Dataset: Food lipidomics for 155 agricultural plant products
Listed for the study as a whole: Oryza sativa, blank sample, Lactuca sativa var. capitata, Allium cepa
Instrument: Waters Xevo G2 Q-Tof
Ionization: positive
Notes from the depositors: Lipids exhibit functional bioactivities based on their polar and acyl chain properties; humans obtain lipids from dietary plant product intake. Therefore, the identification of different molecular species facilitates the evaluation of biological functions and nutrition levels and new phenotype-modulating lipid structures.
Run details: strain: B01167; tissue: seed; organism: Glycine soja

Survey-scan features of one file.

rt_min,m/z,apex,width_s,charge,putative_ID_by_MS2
3.71,766.535,1.0e4,10,-,
3.71,648.514,3.7e3,10,-,
3.74,754.536,3.6e4,8,1,
3.74,646.502,6.7e3,12,-,
3.74,764.529,5.1e3,6,1,
3.74,717.523,3.9e3,12,-,
3.77,726.505,2.6e5,8,1,C40H73NO8P+
3.77,762.526,3.9e4,6,-,PG 34:3; C40H73O10P [M+NH4]+
3.77,789.544,7.2e3,8,1,
3.77,597.488,7.1e3,8,-,
3.77,745.499,6.2e3,6,-,
3.80,431.351,4.1e4,8,-,
3.80,957.632,9.6e3,6,-,
3.84,780.552,3.8e6,8,1,PC 36:5; C44H78NO8P [M+H]+
3.84,852.557,3.6e5,12,1,PI 34:2; C43H79O13P [M+NH4]+
3.84,835.530,9.1e4,8,1,C43H79O13P [M+H]+
3.84,575.503,3.3e4,12,1,
3.84,742.535,1.8e4,8,1,
3.84,838.600,9.6e3,8,-,
3.87,732.546,3.8e3,10,1,
3.90,738.505,4.3e5,6,-,PE 36:5; C41H72NO8P [M+H]+
3.90,740.511,5.4e4,6,-,
3.90,768.552,1.9e4,10,1,
3.90,794.560,3.7e3,10,-,
3.94,728.519,3.2e5,6,1,
3.94,764.540,1.7e5,6,1,PG 34:2; C40H75O10P [M+NH4]+
3.94,702.505,8.0e4,6,1,C38H73NO8P+
3.94,711.492,1.8e4,6,-,
3.94,427.377,1.6e4,8,-,
3.94,748.520,1.4e4,6,-,
3.94,648.518,1.3e4,8,-,
3.94,599.502,7.8e3,8,-,
3.94,444.404,5.3e3,12,-,
3.94,958.731,4.4e3,10,-,
3.94,806.565,4.2e3,6,-,
3.94,690.503,2.5e3,12,-,
3.98,878.572,3.7e4,10,1,C45H85NO13P+
3.98,861.547,6.7e3,10,-,
4.01,756.551,1.5e6,8,1,PC 34:3; C42H78NO8P [M+H]+
4.01,958.643,8.2e3,8,-,
4.01,757.422,6.3e3,8,-,
4.01,866.568,4.1e3,10,-,
4.05,782.567,4.4e6,8,1,
4.05,744.550,2.0e4,12,1,C41H79NO8P+
4.05,804.545,3.3e3,8,-,
4.08,714.504,2.4e5,6,1,PE 34:3; C39H72NO8P [M+H]+
4.08,854.572,1.1e4,6,-,
4.08,840.619,8.8e3,8,1,
4.11,687.494,1.6e4,6,1,
4.11,624.515,3.4e3,6,-,
4.15,741.523,2.8e5,6,1,
4.15,704.519,2.1e5,6,1,C38H75NO8P+
4.15,650.532,9.6e3,8,-,
4.19,880.586,6.9e4,8,-,PI 36:2; C45H83O13P [M+NH4]+
4.19,730.535,3.2e4,12,1,C40H77NO8P+
4.19,770.565,2.7e4,8,1,
4.19,863.560,1.5e4,8,-,
4.19,603.530,4.8e3,6,-,
4.22,758.566,3.7e6,8,1,PC 34:2; C42H80NO8P [M+H]+
4.22,816.619,8.0e3,10,1,
4.22,796.587,6.2e3,18,-,
4.28,792.570,1.5e4,6,-,C42H83NO10P+
4.28,411.363,1.2e4,12,-,
4.28,784.460,6.3e3,16,-,
4.32,716.519,9.7e5,8,1,PE 34:2; C39H74NO8P [M+H]+
4.32,784.581,8.0e5,12,1,
4.32,746.563,4.2e3,8,-,
4.32,575.501,2.3e3,8,-,
4.35,960.656,7.1e3,8,1,
4.35,842.635,6.4e3,12,-,
4.35,938.702,2.9e3,14,1,
4.35,738.500,2.5e3,8,1,
4.35,797.591,2.5e3,16,-,
4.42,742.534,8.5e4,12,1,PE 36:3; C41H76NO8P [M+H]+
4.42,413.376,5.9e4,8,1,
4.42,810.597,4.0e4,8,1,PC 38:4; C46H84NO8P [M+H]+
4.42,806.563,3.8e3,8,-,
4.45,772.582,6.9e4,8,1,C43H83NO8P+
4.45,942.733,1.1e4,19,-,
4.45,768.563,9.3e3,6,-,
4.45,652.548,2.5e3,12,1,
4.49,760.581,1.6e5,10,1,PC 34:1; C42H82NO8P [M+H]+
4.49,630.507,1.4e5,8,1,DG 36:6; C39H64O5 [M+NH4]+
4.49,732.550,9.6e4,6,1,
4.49,798.597,2.0e4,8,1,C45H85NO8P+
4.49,870.678,2.9e3,6,1,
4.49,738.509,2.6e3,8,-,
4.49,392.289,2.4e3,22,-,
4.52,613.482,7.9e3,9,-,
4.52,635.464,6.2e3,8,-,
4.52,651.433,2.7e3,11,-,
4.55,940.719,1.0e4,26,-,
4.55,945.755,6.7e3,13,1,
4.61,718.536,3.3e4,7,1,PE 34:1; C39H76NO8P [M+H]+
4.61,907.519,1.0e4,7,1,
4.64,786.598,1.3e6,8,1,PC 36:2; C44H84NO8P [M+H]+
4.64,808.578,1.1e4,8,1,
4.64,844.651,8.3e3,7,-,
4.64,824.548,3.4e3,8,-,
4.69,812.613,4.0e4,9,1,PC 38:3; C46H86NO8P [M+H]+
4.69,941.722,5.9e3,24,-,
4.73,945.740,3.8e3,14,-,
4.73,860.691,2.4e3,11,1,
4.75,744.551,8.5e4,8,1,
4.75,766.532,3.7e3,8,-,
4.75,774.600,2.4e3,8,1,
4.78,632.524,4.1e5,10,1,DG 36:5; C39H66O5 [M+NH4]+
4.78,615.497,2.1e4,9,1,
4.78,673.544,1.8e4,8,-,C41H73N2O5+
4.78,637.479,1.7e4,10,1,
4.78,597.488,1.3e4,8,1,
4.78,653.452,1.1e4,11,-,
4.78,660.553,3.4e3,11,-,
4.78,675.559,3.2e3,8,-,
4.85,537.535,2.9e4,7,-,
4.85,813.621,6.9e3,8,-,
4.85,762.598,4.6e3,11,-,
4.85,923.709,4.1e3,7,-,
4.88,391.283,8.1e3,202,-,
4.88,800.613,2.6e3,9,1,
4.92,776.617,8.3e3,6,1,
4.92,1013.734,5.2e3,6,1,
4.93,942.738,2.1e4,21,1,
4.95,608.525,1.0e5,10,1,
4.95,788.616,2.6e4,10,1,PC 36:1; C44H86NO8P [M+H]+
4.95,613.480,8.4e3,8,1,
4.95,926.742,7.5e3,11,1,
4.95,941.724,4.4e3,8,-,
4.95,873.697,3.5e3,8,1,
4.95,629.459,3.2e3,7,-,
4.98,816.657,1.6e4,5,1,
4.98,817.649,4.5e3,9,1,
5.01,591.499,6.2e3,6,-,
5.01,573.486,6.1e3,8,1,
5.01,649.556,4.2e3,12,1,
5.01,648.554,4.1e3,10,-,
5.05,634.540,5.0e5,10,1,
5.05,655.470,9.9e3,12,1,
5.05,949.707,3.1e3,17,-,
5.08,610.184,2.5e4,6,-,
5.08,617.514,2.4e4,8,1,
5.08,599.502,2.4e4,8,1,
5.08,639.494,2.1e4,12,-,
5.08,612.180,1.0e4,6,-,
5.12,674.533,8.4e4,8,-,C41H72NO6+
5.12,814.630,3.5e4,10,1,PC 38:2; C46H88NO8P [M+H]+
5.12,118.087,5.9e3,202,-,
5.15,918.732,6.8e3,16,1,
5.18,1015.745,3.9e4,8,1,
5.18,999.723,1.2e4,8,-,
5.18,1020.698,4.6e3,8,1,
5.18,875.709,3.2e3,14,-,
5.21,922.711,3.2e4,12,1,
5.21,944.751,2.5e4,10,1,
5.21,958.732,2.7e3,32,1,
5.21,830.667,2.3e3,14,-,
5.25,663.453,1.4e4,8,-,C42H64O4P+
5.25,844.603,4.9e3,18,1,
5.25,624.559,3.2e3,14,-,
5.28,615.495,1.5e4,10,1,
5.28,631.469,6.7e3,10,-,
5.28,651.568,6.2e3,10,-,
5.28,714.505,3.9e3,143,-,PE 34:3; C39H72NO8P [M+H]+
5.31,610.539,2.4e5,10,1,DG 34:2; C37H68O5 [M+NH4]+
5.31,575.502,3.5e4,8,1,
5.31,840.647,7.1e3,10,1,
5.31,392.287,2.4e3,54,-,
5.34,946.768,1.8e4,10,1,
5.34,566.569,8.5e3,8,-,
5.34,900.726,4.7e3,6,-,
5.34,907.700,3.2e3,8,1,
5.38,650.535,1.7e4,8,-,
5.38,991.747,1.4e4,14,-,
5.38,974.719,8.1e3,8,-,
5.41,676.550,1.2e5,8,1,C41H74NO6+
5.41,1017.761,1.1e5,6,1,
5.41,636.556,1.0e5,10,1,DG 36:3; C39H70O5 [M+NH4]+
5.41,893.541,2.2e4,6,-,
5.41,601.517,1.0e4,8,1,
5.41,798.599,4.1e3,8,-,
5.41,619.528,2.5e3,8,1,
5.45,1000.734,4.9e4,6,1,
5.45,920.750,1.0e4,20,1,
5.45,786.604,4.4e3,8,-,
5.45,1023.720,4.4e3,10,-,
5.45,742.625,3.8e3,25,-,
5.45,964.681,3.0e3,8,-,
5.49,924.728,1.1e5,18,1,C57H98NO8+
5.49,965.750,7.7e3,18,1,
5.52,930.686,5.7e3,11,-,
5.52,662.567,3.0e3,11,-,
5.54,788.634,8.8e3,13,-,
5.54,922.757,6.7e3,15,-,
5.56,684.201,4.0e4,6,1,
5.56,854.658,3.9e3,11,1,
5.56,586.541,2.5e3,8,-,
5.59,852.669,8.8e3,17,-,
5.62,842.662,2.4e4,10,-,PC 40:2; C48H92NO8P [M+H]+
5.62,998.730,5.4e3,15,1,
5.62,826.669,3.0e3,11,-,
5.66,926.741,2.0e5,18,1,C57H100NO8+
5.66,993.760,9.1e4,8,1,
5.66,976.734,5.2e4,8,1,
5.66,612.555,1.1e4,12,1,
5.66,967.767,9.9e3,21,1,
5.66,948.781,8.2e3,10,-,
5.66,949.766,3.4e3,14,-,
5.66,949.808,2.9e3,10,-,
5.66,949.696,2.6e3,8,-,
5.70,1019.774,1.3e5,8,1,
5.70,1002.746,6.2e4,10,1,
5.70,652.550,4.3e4,8,-,
5.70,800.612,1.6e4,6,1,
5.70,693.580,2.5e3,8,-,
5.73,900.725,2.6e4,12,1,
5.73,840.668,1.5e4,8,1,
5.73,1024.740,5.9e3,12,1,
5.73,853.669,5.4e3,17,-,
5.76,678.564,3.0e4,8,-,C41H76NO6+
5.76,764.636,3.2e3,8,1,
5.76,940.755,2.8e3,17,-,
5.80,931.698,9.1e3,8,1,
5.80,947.667,3.1e3,19,1,
5.80,923.706,2.5e3,12,-,
5.80,643.523,2.5e3,8,-,
5.83,638.570,5.8e4,10,1,DG 36:2; C39H72O5 [M+NH4]+
5.83,952.730,1.0e4,12,1,
5.83,707.594,9.4e3,8,-,
5.83,868.690,6.3e3,10,1,
5.83,603.534,5.6e3,6,-,
5.83,872.643,2.9e3,27,-,
5.86,854.681,9.6e4,8,1,C53H92NO7+
5.86,903.742,3.6e4,18,-,
5.86,906.715,3.2e4,12,1,C57H96NO7+
5.86,1000.727,6.1e3,16,-,
5.86,872.634,3.5e3,27,1,
5.86,790.651,3.2e3,14,-,
5.90,995.772,1.7e5,8,1,
5.90,978.747,9.3e4,8,1,C57H105NO9P+
5.90,942.744,3.7e3,21,-,
5.90,816.653,3.2e3,10,1,
5.94,928.754,2.4e5,8,1,C57H102NO8+
5.94,951.723,1.1e4,12,-,
5.94,814.630,6.5e3,8,-,
5.94,987.764,4.4e3,10,-,
5.94,950.692,3.2e3,10,-,
5.94,942.775,3.0e3,10,-,
5.97,1021.789,2.0e4,12,1,
5.97,1004.764,1.0e4,12,1,
5.97,935.724,6.1e3,12,1,
5.97,934.716,5.0e3,10,-,
6.00,933.714,5.1e3,33,-,
6.00,944.766,3.2e3,18,-,
6.00,950.796,3.1e3,16,-,
6.00,872.714,2.7e3,18,-,
6.04,902.739,5.2e4,18,-,C55H100NO8+
6.04,842.683,4.1e4,8,1,
6.04,1027.771,6.1e3,12,-,
6.04,907.699,3.5e3,8,-,
6.04,419.314,2.8e3,92,-,
6.07,954.747,2.9e4,12,1,
6.07,924.723,1.8e4,12,1,
6.07,977.740,2.4e3,21,-,
6.10,758.218,4.3e4,6,1,
6.10,971.775,3.8e4,10,1,
6.10,949.752,7.7e3,10,1,
6.10,873.692,6.3e3,16,1,
6.10,517.295,4.0e3,10,-,
6.10,913.685,3.7e3,16,1,
6.10,936.752,2.4e3,14,-,
6.14,908.729,1.4e5,10,1,
6.14,666.636,1.3e4,6,-,
6.18,856.698,1.6e5,8,1,*OCC1OC(OC2CCC3(C)C(=CCC4C3CCC3(C)C(C(C)CCC(CC)C(C)C)CCC43)C2)C(O)C(O)C1O with * = one 18:2 acyl chain; C53H90O7 [M+NH4]+
6.18,904.755,9.5e4,8,1,TG 52:4;O2; C55H98O8 [M+NH4]+
6.18,997.789,1.9e4,10,1,
6.18,828.643,9.9e3,8,-,
6.18,830.673,5.1e3,12,-,
6.18,945.773,3.9e3,8,-,
6.21,680.579,1.5e4,8,-,
6.21,980.762,1.4e4,10,1,
6.21,953.738,1.3e4,8,-,
6.21,989.786,5.5e3,14,1,
6.21,878.732,3.2e3,23,-,
6.21,1002.772,3.0e3,17,1,
6.24,930.771,8.2e4,8,1,C57H104NO8+
6.24,818.684,3.9e4,8,1,
6.24,937.746,7.4e3,10,1,
6.24,979.757,5.3e3,10,-,
6.24,1014.794,3.4e3,6,1,
6.24,879.742,3.4e3,14,-,
6.24,963.760,3.1e3,10,1,
6.28,830.684,2.0e4,6,1,C51H92NO7+
6.28,936.722,3.1e3,12,-,
6.28,1002.756,3.0e3,10,-,
6.31,906.717,1.5e5,8,1,C57H96NO7+
6.31,926.741,2.4e4,12,1,
6.31,1023.805,1.6e4,8,1,
6.31,947.745,9.5e3,12,1,
6.31,1006.775,7.0e3,8,1,
6.31,935.748,3.6e3,8,-,
6.31,920.734,2.5e3,22,1,
6.35,871.571,6.6e4,8,1,
6.35,844.698,4.6e3,10,1,
6.35,690.506,3.0e3,101,-,
6.39,910.747,2.6e5,10,1,C57H100NO7+
6.39,884.731,3.2e4,8,1,
6.39,951.757,7.2e3,20,-,
6.39,931.679,3.7e3,14,1,
6.39,924.761,3.5e3,12,1,
6.39,918.726,3.4e3,10,-,
6.42,832.700,1.2e5,8,1,Sitoindoside I; C51H90O7 [M+NH4]+
6.42,875.706,1.4e4,14,-,
6.42,951.771,1.0e4,12,1,
6.42,880.761,8.3e3,6,1,
6.42,915.710,6.9e3,10,1,
6.42,837.657,5.3e3,8,-,
6.42,397.381,4.1e3,6,1,
6.42,872.728,3.5e3,10,1,
6.42,877.719,3.5e3,8,-,
6.42,938.768,3.4e3,10,-,
6.48,906.768,1.8e4,7,1,
6.48,858.716,1.7e4,9,1,C53H96NO7+
6.48,882.722,4.5e3,9,1,
6.51,982.782,1.0e4,13,1,
6.51,999.808,9.4e3,13,1,
6.51,1016.807,3.4e3,9,1,
6.51,965.778,3.3e3,21,1,
6.51,940.782,2.8e3,16,-,
6.54,928.758,2.7e4,10,1,
6.54,981.778,5.6e3,13,-,
6.54,955.760,5.3e3,11,1,
6.54,920.746,3.5e3,33,1,
6.57,903.744,4.7e3,13,-,
6.57,892.703,2.7e3,15,-,
6.61,908.731,5.6e5,10,1,
6.61,949.759,2.6e4,14,1,
6.61,933.790,7.7e3,16,1,
6.61,929.658,5.0e3,14,-,
6.61,936.767,4.7e3,13,-,
6.61,922.745,4.4e3,14,-,
6.61,724.623,4.4e3,11,1,
6.61,851.717,3.3e3,12,1,
6.61,1024.816,2.7e3,10,1,
6.64,832.239,3.9e4,8,1,
6.64,915.771,1.3e4,9,-,
6.64,875.266,3.2e3,8,-,
6.64,945.757,2.7e3,10,1,
6.64,940.798,2.7e3,13,-,
6.67,912.762,2.3e5,10,1,C57H102NO7+
6.67,886.746,6.7e4,13,1,C55H100NO7+
6.67,877.725,1.5e4,9,1,
6.67,919.737,6.1e3,20,-,
6.67,927.771,4.6e3,14,-,
6.67,914.668,3.2e3,9,-,
6.67,870.714,2.9e3,9,-,
6.71,953.778,9.1e3,15,-,
6.71,917.715,7.7e3,12,1,
6.71,933.693,3.5e3,15,-,
6.73,858.714,9.4e3,7,1,
6.73,846.717,4.4e3,7,1,
6.73,896.733,3.2e3,12,-,
6.73,933.681,2.8e3,19,-,
6.77,941.774,2.4e3,12,-,
6.79,904.759,1.4e4,8,1,
6.79,981.778,4.3e3,12,-,
6.85,884.732,1.3e5,9,1,C55H98NO7+
6.85,931.774,6.1e3,14,-,
6.85,893.717,4.5e3,12,-,
6.88,888.763,9.3e4,9,1,C55H102NO7+
6.88,860.731,1.7e4,12,1,
6.88,925.760,9.8e3,11,1,
6.88,853.725,7.5e3,8,1,
6.88,724.620,4.9e3,12,1,
6.91,910.747,9.4e5,8,1,TG 54:7;O; C57H96O7 [M+NH4]+
6.91,951.771,4.3e4,10,1,C59H103N2O7+
6.91,915.691,1.0e4,14,1,
6.91,931.676,7.3e3,10,1,
6.91,924.762,5.6e3,15,-,
6.91,938.776,5.0e3,11,1,
6.91,1026.825,4.0e3,13,-,
6.91,934.801,2.5e3,13,1,
6.91,980.790,2.4e3,9,-,
6.98,915.780,5.7e4,19,-,
6.98,879.741,5.9e3,10,1,
6.98,921.754,3.1e3,17,-,
7.01,898.749,4.7e3,13,1,
7.01,936.751,3.0e3,8,1,
7.03,956.777,3.0e3,11,-,
7.05,890.777,3.4e4,16,1,C55H104NO7+
7.05,957.781,3.4e3,13,1,
7.05,906.768,3.3e3,10,1,
7.05,895.723,2.7e3,10,-,
7.07,419.314,3.5e3,46,-,
7.10,906.255,3.2e4,7,1,
7.10,864.759,1.3e4,7,1,
7.10,895.737,2.6e3,16,1,
7.10,919.798,2.5e3,13,-,
7.10,931.802,2.5e3,10,1,
7.14,891.697,8.6e3,6,1,
7.14,574.553,6.9e3,8,-,
